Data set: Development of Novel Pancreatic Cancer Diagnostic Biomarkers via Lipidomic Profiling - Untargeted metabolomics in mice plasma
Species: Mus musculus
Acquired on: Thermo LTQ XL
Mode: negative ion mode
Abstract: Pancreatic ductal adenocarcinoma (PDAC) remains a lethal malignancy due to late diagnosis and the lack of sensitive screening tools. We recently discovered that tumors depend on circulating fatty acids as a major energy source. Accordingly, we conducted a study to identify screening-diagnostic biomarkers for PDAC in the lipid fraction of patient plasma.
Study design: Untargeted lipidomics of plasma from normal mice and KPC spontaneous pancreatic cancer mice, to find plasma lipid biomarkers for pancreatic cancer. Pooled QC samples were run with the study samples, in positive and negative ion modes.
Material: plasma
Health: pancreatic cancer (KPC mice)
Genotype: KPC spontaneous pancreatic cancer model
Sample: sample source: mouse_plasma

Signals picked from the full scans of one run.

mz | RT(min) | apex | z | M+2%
271.2 | 3.67 | 9.5e4 | - | -
613.3 | 3.67 | 6.6e4 | - | -
435.2 | 3.69 | 1.1e5 | - | -
269.2 | 3.70 | 1.0e5 | - | -
327.2 | 3.73 | 2.0e5 | - | -
250.1 | 3.73 | 8.8e4 | - | -
303.2 | 3.74 | 2.4e5 | - | -
564.3 | 3.75 | 2.0e6 | 1 | 5
500.3 | 3.75 | 5.6e5 | - | -
476.3 | 3.76 | 5.0e5 | 1 | -
279.2 | 3.76 | 2.5e5 | - | -
554.3 | 3.76 | 1.3e5 | - | -
249.1 | 3.77 | 1.8e5 | - | -
215.0 | 3.78 | 1.0e5 | - | -
612.3 | 3.80 | 5.5e5 | 1 | -
588.3 | 3.81 | 1.0e6 | 1 | -
524.3 | 3.82 | 6.1e5 | 1 | -
500.3 | 3.84 | 5.8e5 | 1 | -
295.2 | 3.86 | 1.9e5 | - | -
564.3 | 3.88 | 3.2e6 | 1 | 5
419.2 | 3.88 | 3.5e5 | - | -
504.3 | 3.88 | 2.5e5 | - | -
240.2 | 3.88 | 2.0e5 | - | -
554.3 | 3.88 | 1.3e5 | - | -
476.3 | 3.89 | 6.6e5 | 1 | -
284.2 | 3.89 | 3.7e5 | - | -
615.3 | 3.89 | 1.8e5 | - | -
415.2 | 3.89 | 9.7e4 | - | -
169.0 | 3.91 | 8.2e4 | - | -
590.3 | 3.92 | 2.3e5 | - | -
542.3 | 3.94 | 6.3e4 | - | -
333.2 | 3.95 | 1.8e5 | - | -
379.2 | 3.95 | 7.8e4 | - | -
614.3 | 3.95 | 7.0e4 | - | -
608.3 | 3.95 | 5.9e4 | - | -
257.2 | 3.96 | 7.0e4 | - | -
113.0 | 3.98 | 1.6e5 | - | -
363.2 | 3.99 | 1.0e5 | - | -
590.3 | 4.01 | 2.7e5 | 1 | -
566.3 | 4.02 | 5.3e5 | 1 | -
250.1 | 4.04 | 8.5e4 | - | -
335.2 | 4.06 | 5.5e5 | 1 | -
480.3 | 4.08 | 4.9e5 | 1 | -
540.3 | 4.09 | 4.8e6 | 1 | 5
255.2 | 4.09 | 4.0e5 | - | -
452.3 | 4.09 | 1.9e6 | 1 | -
377.3 | 4.09 | 6.7e5 | 1 | -
417.2 | 4.09 | 3.1e5 | - | -
530.3 | 4.09 | 1.6e5 | - | -
376.3 | 4.09 | 1.5e5 | - | -
511.3 | 4.09 | 1.1e5 | - | -
298.2 | 4.10 | 1.7e5 | - | -
433.2 | 4.10 | 1.5e5 | - | -
299.3 | 4.11 | 3.6e5 | - | -
285.2 | 4.11 | 2.4e5 | - | -
313.3 | 4.12 | 3.5e5 | - | -
325.3 | 4.12 | 1.2e5 | - | -
297.2 | 4.14 | 2.6e5 | - | -
506.3 | 4.15 | 1.3e5 | - | -
566.3 | 4.16 | 1.8e6 | 1 | 5
173.0 | 4.17 | 1.7e5 | - | -
478.3 | 4.18 | 5.5e5 | 1 | -
347.2 | 4.19 | 1.9e5 | - | -
465.3 | 4.20 | 4.5e6 | 1 | 4
271.2 | 4.21 | 8.5e5 | 1 | -
298.2 | 4.23 | 6.0e5 | - | -
377.3 | 4.23 | 3.1e5 | - | -
533.3 | 4.23 | 1.2e5 | - | -
433.3 | 4.24 | 5.9e5 | 1 | -
493.4 | 4.27 | 1.6e5 | - | -
479.3 | 4.28 | 2.1e5 | - | -
349.2 | 4.28 | 1.3e5 | - | -
173.0 | 4.28 | 1.1e5 | - | -
297.2 | 4.31 | 1.7e5 | - | -
447.3 | 4.32 | 1.5e6 | 1 | -
312.3 | 4.32 | 1.4e6 | - | -
268.2 | 4.32 | 7.5e5 | 1 | -
554.3 | 4.33 | 1.9e5 | - | -
493.3 | 4.36 | 9.8e4 | - | -
526.3 | 4.37 | 1.1e5 | - | -
449.3 | 4.39 | 1.7e5 | - | -
327.2 | 4.41 | 2.4e6 | 1 | -
283.2 | 4.41 | 1.8e5 | - | -
395.2 | 4.41 | 1.5e5 | - | -
745.6 | 4.41 | 2.3e5 | 1 | -
569.4 | 4.41 | 2.0e5 | - | -
191.0 | 4.42 | 5.7e5 | - | -
669.6 | 4.43 | 3.6e5 | 1 | -
659.5 | 4.43 | 1.9e5 | - | -
735.6 | 4.43 | 1.0e5 | - | -
169.0 | 4.43 | 1.0e5 | - | -
303.2 | 4.46 | 7.7e5 | 1 | -
113.0 | 4.47 | 3.7e5 | - | -
349.3 | 4.48 | 1.0e6 | 1 | -
363.2 | 4.48 | 9.7e5 | - | -
351.3 | 4.48 | 3.3e5 | - | -
347.3 | 4.50 | 1.1e6 | 1 | -
363.2 | 4.51 | 5.5e6 | 1 | 4
279.2 | 4.51 | 1.3e6 | 1 | -
299.3 | 4.51 | 5.5e5 | - | -
327.3 | 4.51 | 3.9e5 | - | -
313.3 | 4.51 | 3.7e5 | - | -
568.4 | 4.52 | 1.4e6 | 1 | -
389.2 | 4.52 | 3.0e5 | - | -
461.3 | 4.54 | 4.4e5 | - | -
326.3 | 4.54 | 3.4e5 | - | -
405.3 | 4.54 | 2.9e5 | - | -
480.3 | 4.55 | 1.2e6 | 1 | -
282.2 | 4.55 | 1.8e5 | - | -
374.2 | 4.56 | 4.4e5 | - | -
283.3 | 4.56 | 1.6e5 | - | -
205.0 | 4.58 | 2.0e5 | - | -
393.3 | 4.58 | 1.1e5 | - | -
173.0 | 4.58 | 1.8e5 | - | -
594.4 | 4.62 | 1.2e5 | - | -
375.3 | 4.63 | 6.0e5 | 1 | -
447.3 | 4.63 | 2.9e5 | - | -
330.2 | 4.64 | 4.0e5 | - | -
465.3 | 4.64 | 1.1e5 | - | -
169.0 | 4.64 | 8.6e4 | - | -
329.2 | 4.67 | 1.3e5 | - | -
461.3 | 4.69 | 2.9e6 | 1 | 4
326.3 | 4.69 | 2.6e6 | 1 | -
309.2 | 4.69 | 1.0e5 | - | -
299.3 | 4.70 | 3.9e5 | - | -
113.0 | 4.73 | 2.8e5 | - | -
377.3 | 4.75 | 5.7e5 | - | -
255.2 | 4.75 | 3.8e5 | - | -
339.2 | 4.77 | 2.8e5 | - | -
365.2 | 4.77 | 2.4e5 | - | -
340.3 | 4.78 | 1.1e7 | 1 | -
296.3 | 4.78 | 5.1e6 | 1 | -
355.3 | 4.78 | 3.3e5 | - | -
431.3 | 4.78 | 3.0e5 | - | -
475.3 | 4.78 | 1.3e7 | 1 | 4
327.3 | 4.78 | 2.8e5 | - | -
115.3 | 4.78 | 2.7e5 | - | -
374.2 | 4.78 | 2.5e5 | - | -
857.5 | 4.82 | 1.2e6 | 1 | -
311.2 | 4.82 | 2.1e5 | - | -
465.3 | 4.83 | 1.3e6 | 1 | -
115.3 | 4.83 | 3.5e5 | - | -
833.5 | 4.84 | 4.5e5 | - | -
883.5 | 4.85 | 5.3e5 | 1 | -
115.3 | 4.86 | 4.7e5 | - | -
145.9 | 4.86 | 4.0e5 | - | -
77.2 | 4.86 | 3.2e5 | - | -
93.4 | 4.86 | 3.0e5 | - | -
325.2 | 4.86 | 2.7e5 | - | -
77.2 | 4.86 | 2.4e5 | - | -
477.3 | 4.87 | 4.7e5 | - | -
281.2 | 4.87 | 2.4e5 | - | -
859.5 | 4.87 | 2.3e5 | - | -
355.3 | 4.89 | 3.2e5 | - | -
191.0 | 4.89 | 2.9e5 | - | -
369.3 | 4.90 | 3.0e5 | - | -
341.3 | 4.91 | 3.4e5 | - | -
383.3 | 4.91 | 2.3e5 | - | -
413.3 | 4.98 | 2.8e5 | - | -
391.3 | 4.99 | 9.0e6 | 1 | 4
377.3 | 4.99 | 2.3e6 | 1 | -
375.3 | 4.99 | 9.0e5 | - | -
411.3 | 4.99 | 8.4e5 | - | -
379.3 | 4.99 | 6.9e5 | - | -
427.3 | 4.99 | 6.1e5 | - | -
309.2 | 4.99 | 4.5e5 | - | -
476.3 | 4.99 | 2.6e5 | - | -
431.3 | 4.99 | 2.2e5 | - | -
370.3 | 5.00 | 2.8e5 | - | -
897.5 | 5.00 | 2.6e5 | - | -
489.3 | 5.01 | 1.3e6 | 1 | -
354.3 | 5.01 | 8.9e5 | - | -
310.3 | 5.01 | 4.2e5 | - | -
115.3 | 5.01 | 2.0e5 | - | -
873.5 | 5.04 | 1.8e5 | - | -
421.3 | 5.04 | 3.3e5 | - | -
402.3 | 5.04 | 2.1e5 | - | -
417.3 | 5.06 | 2.1e5 | - | -
849.5 | 5.09 | 1.5e5 | - | -
115.3 | 5.10 | 3.0e5 | - | -
899.5 | 5.10 | 1.6e5 | - | -
311.2 | 5.11 | 1.1e5 | - | -
115.3 | 5.12 | 3.6e5 | - | -
106.0 | 5.12 | 1.7e5 | - | -
466.3 | 5.12 | 1.7e5 | - | -
145.9 | 5.13 | 1.8e5 | - | -
885.5 | 5.13 | 1.6e6 | 1 | 17
115.3 | 5.13 | 2.8e5 | - | -
115.3 | 5.14 | 2.0e5 | - | -
489.3 | 5.18 | 1.3e6 | 1 | -
354.3 | 5.18 | 9.9e5 | 1 | -
115.3 | 5.18 | 3.5e5 | - | -
145.9 | 5.18 | 2.9e5 | - | -
77.2 | 5.18 | 2.6e5 | - | -
115.3 | 5.18 | 2.5e5 | - | -
93.4 | 5.18 | 2.4e5 | - | -
77.2 | 5.18 | 2.3e5 | - | -
861.5 | 5.18 | 1.9e5 | - | -
93.4 | 5.18 | 1.7e5 | - | -
373.5 | 5.18 | 1.4e5 | - | -
